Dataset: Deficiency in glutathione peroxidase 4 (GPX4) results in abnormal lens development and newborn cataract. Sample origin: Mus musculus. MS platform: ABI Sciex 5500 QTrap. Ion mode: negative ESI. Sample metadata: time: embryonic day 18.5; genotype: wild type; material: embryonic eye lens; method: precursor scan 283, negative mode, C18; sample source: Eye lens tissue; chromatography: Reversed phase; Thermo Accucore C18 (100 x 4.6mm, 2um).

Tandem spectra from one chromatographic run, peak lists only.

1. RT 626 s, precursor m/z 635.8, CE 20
m/z        height
=====================
311.0      0.199
316.5      0.170
317.0      0.124
319.0      0.248
339.0      0.167
363.1      0.135
366.0      0.154
370.0      0.121
383.9      0.108
399.9      0.129
431.9      0.119
451.9      0.172
471.9      0.224
491.8      0.127
492.9      0.105
555.9      0.218
575.9      0.264
589.3      0.111
595.9      0.270
615.9      0.361
635.4      0.178
635.9      1.000

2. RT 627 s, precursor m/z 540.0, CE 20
m/z        height
=====================
263.0      0.099
299.0      0.103
316.0      0.237
325.1      0.198
328.0      0.099
332.0      0.103
339.9      0.099
348.0      0.111
355.9      0.130
376.0      0.164
384.2      0.126
392.0      0.107
392.9      0.118
395.9      0.168
411.9      0.130
415.9      0.099
419.9      0.099
439.9      0.305
479.9      0.191
499.9      0.340
519.9      0.286
539.9      1.000

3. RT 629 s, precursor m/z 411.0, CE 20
m/z        height
=====================
131.0      0.066
215.1      0.043
247.0      0.067
263.0      0.054
267.0      0.098
303.0      0.097
305.0      0.046
307.0      0.180
311.0      0.166
323.0      0.119
325.0      0.040
327.0      0.090
331.0      0.307
342.9      0.068
345.0      0.043
351.0      0.390
362.9      0.080
367.0      0.047
370.9      0.246
390.9      0.432
392.9      0.042
410.9      1.000

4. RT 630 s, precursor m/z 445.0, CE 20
m/z        height
=====================
301.0      0.239
305.0      0.086
307.0      0.075
317.0      0.090
319.0      0.101
321.0      0.238
325.0      0.172
327.0      0.099
339.0      0.120
340.9      0.104
345.0      0.170
352.8      0.083
356.9      0.104
358.9      0.073
361.0      0.144
364.9      0.276
376.9      0.074
381.0      0.083
384.9      0.365
404.9      0.353
424.9      0.353
444.9      1.000

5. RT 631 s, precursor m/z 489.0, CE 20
m/z        height
=====================
301.0      0.105
305.0      0.105
317.1      0.226
333.1      0.084
341.0      0.100
343.0      0.155
345.0      0.180
353.0      0.084
359.1      0.109
362.9      0.079
365.0      0.230
384.9      0.297
388.9      0.280
401.0      0.125
405.0      0.251
408.9      0.218
428.9      0.314
445.2      0.084
448.9      0.264
450.9      0.138
468.9      0.515
488.9      1.000

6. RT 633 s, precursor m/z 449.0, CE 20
m/z        height
=====================
285.0      0.146
299.0      0.097
301.0      0.118
303.0      0.107
305.0      0.335
307.0      0.075
321.0      0.154
325.0      0.177
328.9      0.217
343.0      0.251
345.0      0.164
349.0      0.182
364.9      0.114
368.9      0.274
383.0      0.118
384.9      0.095
388.9      0.462
403.1      0.107
408.9      0.531
412.7      0.130
428.9      0.572
448.9      1.000

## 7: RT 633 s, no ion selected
m/z        height
=====================
414.0      0.643
447.1      0.857
492.3      1.000
579.8      0.571
763.5      0.357

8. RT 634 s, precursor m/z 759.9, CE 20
m/z        height
=====================
253.2      0.478
283.3      0.489
327.2      0.337
332.1      0.196
334.9      0.207
377.1      0.196
391.2      0.130
404.0      0.130
408.0      0.152
409.0      0.272
450.1      1.000
450.9      0.141
474.0      0.141
490.0      0.174
511.9      0.337
515.0      0.130
545.8      0.163
555.8      0.283
595.8      0.272
695.6      0.185
719.8      0.217
759.8      0.533

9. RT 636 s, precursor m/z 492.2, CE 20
m/z        height
=====================
187.0      0.468
193.0      0.468
215.1      0.640
235.0      0.446
307.9      0.273
325.0      0.259
328.0      0.317
344.0      0.201
348.0      0.317
352.0      0.187
368.0      0.403
372.0      0.180
386.0      0.173
392.0      0.317
411.9      0.259
427.9      0.432
431.9      0.503
452.0      0.295
456.1      0.216
471.9      0.425
491.9      1.000
492.1      0.971

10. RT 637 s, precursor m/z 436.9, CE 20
m/z        height
=====================
267.0      0.060
273.0      0.072
293.0      0.060
305.0      0.061
311.0      0.077
313.0      0.149
317.0      0.179
330.9      0.105
332.9      0.145
335.0      0.065
337.0      0.131
349.0      0.089
353.0      0.084
357.0      0.221
369.0      0.079
375.1      0.058
376.9      0.319
396.9      0.224
397.2      0.054
416.9      0.315
418.8      0.058
436.9      1.000

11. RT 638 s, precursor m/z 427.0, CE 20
m/z        height
=====================
265.1      0.112
281.0      0.041
283.1      0.069
298.9      0.050
301.0      0.059
303.0      0.093
307.0      0.076
319.0      0.043
321.0      0.053
323.0      0.084
327.0      0.057
334.9      0.041
337.0      0.067
341.0      0.079
343.0      0.159
347.0      0.341
358.9      0.076
366.9      0.345
378.9      0.057
386.9      0.195
406.9      0.395
426.9      1.000

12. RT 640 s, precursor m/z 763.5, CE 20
m/z        height
=====================
303.0      0.385
363.0      0.369
389.1      1.000
395.0      0.369
396.8      0.400
417.0      0.261
420.3      0.308
454.8      0.246
471.0      0.246
478.9      0.231
514.1      0.246
541.4      0.246
559.8      0.338
594.0      0.323
615.0      0.277
622.9      0.261
635.0      0.277
663.1      0.246
664.0      0.308
685.9      0.369
717.5      0.354
723.0      0.338
